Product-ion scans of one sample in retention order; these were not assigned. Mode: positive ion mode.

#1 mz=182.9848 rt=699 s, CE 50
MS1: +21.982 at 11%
[
43.512 [100%]
48.044 [91%]
77.012 [83%]
110.596 [86%]
138.785 [84%]
]

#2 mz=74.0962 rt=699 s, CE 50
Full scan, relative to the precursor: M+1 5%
[
46.065 [11%]
74.096 [100%]
]

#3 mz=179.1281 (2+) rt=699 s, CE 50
[
53.768 [4%]
57.070 [4%]
58.065 [13%]
59.073 [10%]
60.081 [9%]
67.054 [28%]
67.768 [4%]
70.065 [46%]
77.065 [4%]
84.081 [100%]
85.065 [17%]
92.078 [29%]
96.081 [10%]
97.088 [5%]
98.955 [4%]
124.075 [7%]
141.102 [6%]
142.086 [6%]
147.612 [25%]
152.070 [33%]
169.098 [13%]
179.128 [36%]
183.149 [18%]
228.170 [42%]
229.155 [27%]
254.187 [5%]
340.223 [14%]
]

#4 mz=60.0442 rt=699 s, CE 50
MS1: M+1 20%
[
40.698 [1%]
42.034 [2%]
43.018 [33%]
60.044 [100%]
]

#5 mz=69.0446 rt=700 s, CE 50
[
41.728 [11%]
45.914 [10%]
69.045 [100%]
]

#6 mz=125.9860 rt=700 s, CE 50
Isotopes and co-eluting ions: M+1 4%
[
60.934 [47%]
84.960 [100%]
108.045 [71%]
]

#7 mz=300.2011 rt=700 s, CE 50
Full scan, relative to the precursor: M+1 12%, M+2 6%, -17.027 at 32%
[
54.101 [100%]
84.069 [85%]
227.417 [85%]
]

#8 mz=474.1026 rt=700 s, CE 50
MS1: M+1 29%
[
79.414 [60%]
81.327 [76%]
89.745 [66%]
153.923 [62%]
184.073 [100%]
]

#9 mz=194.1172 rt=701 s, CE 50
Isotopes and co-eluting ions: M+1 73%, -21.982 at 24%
[
58.065 [35%]
80.897 [7%]
107.050 [25%]
135.044 [100%]
194.117 [55%]
]

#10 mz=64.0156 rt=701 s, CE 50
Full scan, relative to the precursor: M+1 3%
[
40.507 [100%]
42.229 [79%]
45.671 [80%]
48.294 [83%]
]

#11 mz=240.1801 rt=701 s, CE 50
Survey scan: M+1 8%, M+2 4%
[
58.065 [100%]
95.032 [51%]
95.103 [49%]
]

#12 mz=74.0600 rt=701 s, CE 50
[
46.065 [100%]
74.060 [6%]
]

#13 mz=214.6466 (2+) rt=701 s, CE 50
[
80.008 [82%]
80.505 [84%]
94.898 [85%]
158.807 [85%]
255.236 [83%]
266.480 [90%]
342.065 [100%]
386.632 [92%]
]

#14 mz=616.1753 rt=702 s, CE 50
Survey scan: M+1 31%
[
167.970 [13%]
483.129 [20%]
497.144 [54%]
498.152 [100%]
557.166 [100%]
616.175 [83%]
]

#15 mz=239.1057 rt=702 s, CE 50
[
69.745 [29%]
89.060 [96%]
150.984 [28%]
162.654 [30%]
239.108 [100%]
]

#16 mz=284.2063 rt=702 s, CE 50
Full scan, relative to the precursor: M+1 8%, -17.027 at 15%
[
60.767 [87%]
62.952 [89%]
95.819 [97%]
120.761 [100%]
]

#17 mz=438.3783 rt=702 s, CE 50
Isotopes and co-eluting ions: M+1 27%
[
51.858 [78%]
51.872 [71%]
57.040 [75%]
70.529 [86%]
98.549 [100%]
117.239 [87%]
120.502 [71%]
152.593 [85%]
227.849 [82%]
]

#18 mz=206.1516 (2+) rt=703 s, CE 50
[
56.049 [1%]
58.065 [27%]
59.073 [2%]
60.081 [8%]
67.054 [1%]
70.065 [13%]
72.081 [1%]
84.081 [28%]
98.096 [1%]
99.104 [1%]
112.075 [1%]
126.091 [1%]
128.107 [3%]
130.086 [1%]
138.091 [4%]
143.154 [1%]
144.139 [1%]
161.629 [1%]
169.625 [1%]
183.149 [2%]
184.156 [4%]
195.149 [1%]
197.147 [1%]
206.152 [100%]
215.140 [1%]
240.170 [1%]
241.154 [10%]
284.195 [1%]
]

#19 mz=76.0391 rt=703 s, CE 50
[
42.338 [71%]
48.330 [62%]
55.523 [57%]
59.352 [72%]
76.039 [100%]
]

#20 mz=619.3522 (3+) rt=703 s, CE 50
[
180.648 [69%]
343.459 [77%]
411.255 [81%]
416.132 [70%]
560.156 [86%]
650.201 [78%]
688.023 [100%]
1341.620 [86%]
]

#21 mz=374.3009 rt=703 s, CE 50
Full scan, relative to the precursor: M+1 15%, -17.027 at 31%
[
78.099 [69%]
108.101 [100%]
139.281 [73%]
248.706 [74%]
249.551 [69%]
]

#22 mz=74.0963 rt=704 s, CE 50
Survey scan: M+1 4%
[
46.065 [11%]
74.096 [100%]
]

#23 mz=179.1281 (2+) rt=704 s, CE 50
[
56.049 [5%]
57.033 [4%]
58.065 [10%]
59.049 [4%]
59.073 [10%]
60.081 [12%]
67.054 [28%]
70.065 [50%]
84.081 [100%]
85.065 [17%]
92.078 [27%]
95.049 [4%]
96.081 [10%]
97.076 [3%]
97.088 [9%]
124.076 [13%]
125.083 [3%]
141.103 [6%]
142.086 [8%]
147.612 [18%]
152.070 [33%]
169.096 [10%]
179.128 [26%]
183.149 [15%]
228.170 [34%]
229.154 [23%]
254.187 [5%]
340.224 [14%]
]

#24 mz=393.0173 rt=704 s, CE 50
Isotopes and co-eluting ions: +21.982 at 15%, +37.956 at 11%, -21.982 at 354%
[
124.937 [44%]
137.155 [40%]
142.948 [100%]
181.010 [67%]
242.943 [39%]
256.980 [49%]
322.254 [71%]
]

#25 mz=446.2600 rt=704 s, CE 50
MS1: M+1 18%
[
68.989 [31%]
70.065 [100%]
290.943 [46%]
339.753 [42%]
]

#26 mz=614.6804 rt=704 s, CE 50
[
65.981 [70%]
71.007 [74%]
75.892 [72%]
80.019 [77%]
88.015 [79%]
91.120 [74%]
108.940 [73%]
114.121 [70%]
117.039 [74%]
137.048 [75%]
143.908 [76%]
154.857 [85%]
155.078 [76%]
227.282 [100%]
230.829 [73%]
231.035 [75%]
241.785 [85%]
246.927 [72%]
264.142 [75%]
294.160 [84%]
300.284 [72%]
367.975 [83%]
424.068 [73%]
502.957 [72%]
503.082 [75%]
514.787 [79%]
534.190 [74%]
540.423 [78%]
]

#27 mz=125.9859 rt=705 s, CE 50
[
58.269 [48%]
65.458 [45%]
84.960 [75%]
92.646 [48%]
108.045 [100%]
115.194 [49%]
]

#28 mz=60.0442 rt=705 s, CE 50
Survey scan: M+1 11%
[
42.034 [2%]
43.018 [34%]
60.044 [100%]
]

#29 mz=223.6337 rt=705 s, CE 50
[
70.065 [100%]
84.081 [39%]
144.865 [26%]
192.823 [26%]
]

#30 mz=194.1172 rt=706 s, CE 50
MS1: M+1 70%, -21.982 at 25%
[
57.024 [7%]
58.065 [24%]
107.049 [18%]
135.044 [100%]
194.118 [48%]
]

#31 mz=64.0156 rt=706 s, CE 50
[
40.913 [75%]
42.896 [86%]
45.116 [87%]
51.502 [88%]
52.460 [85%]
55.392 [100%]
]

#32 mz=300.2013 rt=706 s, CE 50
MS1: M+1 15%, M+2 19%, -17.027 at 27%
[
89.060 [100%]
101.858 [63%]
189.837 [62%]
193.887 [50%]
207.245 [66%]
247.763 [59%]
]

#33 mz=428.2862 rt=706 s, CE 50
[
70.065 [100%]
84.081 [44%]
211.765 [50%]
272.969 [55%]
386.918 [43%]
428.287 [79%]
]

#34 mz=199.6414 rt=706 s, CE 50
[
54.852 [47%]
55.213 [46%]
55.924 [47%]
65.566 [40%]
74.097 [100%]
76.512 [42%]
115.201 [40%]
181.943 [53%]
]

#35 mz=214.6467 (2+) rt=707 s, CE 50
[
64.788 [22%]
70.065 [42%]
78.369 [29%]
84.081 [100%]
90.055 [44%]
147.613 [28%]
152.071 [40%]
175.568 [25%]
191.644 [31%]
206.800 [25%]
214.648 [44%]
228.171 [48%]
294.219 [49%]
357.250 [28%]
]

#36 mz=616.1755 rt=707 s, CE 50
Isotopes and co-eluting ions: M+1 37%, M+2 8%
[
81.881 [13%]
483.130 [14%]
497.144 [37%]
498.148 [64%]
557.163 [77%]
593.056 [11%]
616.176 [100%]
]

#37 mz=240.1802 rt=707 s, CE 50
[
58.065 [100%]
94.649 [74%]
105.218 [84%]
127.251 [85%]
210.930 [77%]
]

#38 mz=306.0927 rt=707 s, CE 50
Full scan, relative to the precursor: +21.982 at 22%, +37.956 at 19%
[
88.039 [100%]
194.557 [73%]
]

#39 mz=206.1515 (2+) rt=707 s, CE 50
[
56.050 [2%]
58.065 [36%]
59.073 [3%]
60.081 [10%]
67.054 [2%]
70.065 [21%]
84.081 [38%]
85.065 [1%]
85.084 [1%]
98.078 [1%]
98.097 [1%]
126.091 [1%]
128.107 [3%]
130.086 [1%]
138.091 [3%]
143.154 [2%]
144.139 [2%]
161.628 [1%]
183.149 [3%]
184.157 [7%]
195.149 [2%]
196.096 [1%]
197.147 [1%]
206.152 [100%]
215.139 [2%]
240.172 [1%]
240.206 [1%]
241.154 [11%]
]

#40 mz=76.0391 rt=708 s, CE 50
[
54.277 [48%]
60.466 [47%]
76.039 [100%]
]

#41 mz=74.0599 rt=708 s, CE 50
[
46.065 [100%]
74.060 [6%]
]

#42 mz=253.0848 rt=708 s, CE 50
[
98.084 [98%]
112.887 [77%]
253.084 [100%]
]

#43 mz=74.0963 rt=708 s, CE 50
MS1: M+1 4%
[
46.065 [12%]
74.096 [100%]
]

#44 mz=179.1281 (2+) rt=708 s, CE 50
[
56.050 [4%]
57.070 [3%]
58.065 [7%]
59.049 [3%]
59.073 [7%]
60.081 [11%]
67.054 [21%]
70.065 [41%]
84.081 [100%]
85.065 [15%]
85.084 [3%]
92.078 [24%]
95.049 [4%]
96.081 [8%]
97.088 [7%]
124.076 [8%]
141.102 [6%]
142.086 [8%]
147.612 [28%]
152.071 [32%]
169.097 [11%]
179.128 [36%]
183.149 [14%]
207.149 [3%]
228.170 [40%]
229.154 [30%]
254.187 [4%]
340.223 [14%]
]

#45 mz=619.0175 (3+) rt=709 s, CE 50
[
185.167 [89%]
294.691 [96%]
697.866 [80%]
736.265 [77%]
1186.876 [100%]
1442.715 [95%]
]

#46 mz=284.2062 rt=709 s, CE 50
[
50.363 [91%]
53.618 [82%]
55.140 [90%]
55.318 [100%]
56.703 [77%]
94.755 [85%]
94.767 [82%]
125.188 [87%]
244.602 [79%]
271.977 [74%]
]

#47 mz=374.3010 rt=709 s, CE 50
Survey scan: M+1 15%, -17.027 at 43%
[
58.681 [92%]
74.296 [91%]
88.022 [100%]
159.649 [90%]
239.103 [91%]
]

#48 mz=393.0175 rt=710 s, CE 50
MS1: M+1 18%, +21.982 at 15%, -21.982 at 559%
[
63.044 [37%]
86.910 [34%]
124.938 [75%]
142.949 [97%]
181.010 [100%]
247.804 [41%]
256.980 [70%]
322.254 [73%]
]

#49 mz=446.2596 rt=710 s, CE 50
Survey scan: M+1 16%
[
70.065 [92%]
149.078 [49%]
217.916 [52%]
290.941 [100%]
]

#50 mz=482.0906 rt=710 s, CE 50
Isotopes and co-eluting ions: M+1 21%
[
60.187 [86%]
86.563 [84%]
88.383 [81%]
89.060 [97%]
94.621 [87%]
107.528 [100%]
135.074 [80%]
366.192 [89%]
]

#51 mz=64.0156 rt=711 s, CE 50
[
41.736 [92%]
49.210 [100%]
50.849 [88%]
]

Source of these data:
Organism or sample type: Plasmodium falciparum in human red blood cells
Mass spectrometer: Thermo Orbitrap Exploris 240
Dose: 41 µM
Strain: PfD7-GFP
Time: 12 h
Material: red blood cells
Health: infected
This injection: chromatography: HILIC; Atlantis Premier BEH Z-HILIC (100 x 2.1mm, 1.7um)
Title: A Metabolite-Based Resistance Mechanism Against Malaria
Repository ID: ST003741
